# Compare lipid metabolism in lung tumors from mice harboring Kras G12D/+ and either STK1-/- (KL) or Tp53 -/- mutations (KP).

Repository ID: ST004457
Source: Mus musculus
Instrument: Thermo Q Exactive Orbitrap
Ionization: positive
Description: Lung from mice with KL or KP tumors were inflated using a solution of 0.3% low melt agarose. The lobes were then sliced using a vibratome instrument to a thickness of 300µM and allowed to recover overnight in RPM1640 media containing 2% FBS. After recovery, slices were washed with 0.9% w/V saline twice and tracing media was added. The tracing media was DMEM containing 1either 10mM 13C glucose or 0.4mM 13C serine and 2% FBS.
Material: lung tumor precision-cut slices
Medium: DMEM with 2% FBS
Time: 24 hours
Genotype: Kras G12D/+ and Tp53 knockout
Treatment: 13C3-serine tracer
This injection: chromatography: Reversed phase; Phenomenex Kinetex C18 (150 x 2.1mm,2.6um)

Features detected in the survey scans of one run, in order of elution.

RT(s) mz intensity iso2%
689 1479.115 1.4e6 56
689 1476.091 1.3e6 -
689 589.555 1.2e6 -
689 849.585 1.0e6 -
689 1566.123 1.0e6 -
689 639.571 8.4e5 -
689 1504.119 6.8e5 -
690 1512.098 4.5e6 -
690 901.579 1.1e6 -
690 918.605 1.0e6 -
690 1564.116 1.4e6 -
690 864.640 1.1e6 -
690 831.590 9.2e5 -
691 1433.106 6.2e6 37
691 681.523 5.5e6 -
691 1421.105 5.2e6 48
691 613.555 3.8e6 -
691 636.496 3.4e6 -
691 1426.136 2.5e6 39
691 741.530 1.8e6 -
691 1507.120 1.4e6 -
691 1581.135 6.2e5 -
691 715.509 4.2e6 -
691 873.584 3.9e6 23
691 961.540 2.3e6 -
691 694.602 1.2e6 -
691 712.723 1.0e6 -
691 772.513 7.4e5 -
692 1441.073 1.4e6 -
692 870.600 1.4e6 -
692 722.549 1.0e6 -
692 827.562 9.5e5 -
692 1291.861 7.9e5 -
692 1611.119 7.9e5 -
692 1511.137 5.1e6 43
692 1557.136 2.4e6 33
692 1265.843 1.1e6 -
692 975.551 8.8e5 -
692 1590.128 6.6e5 -
693 579.534 6.1e6 11
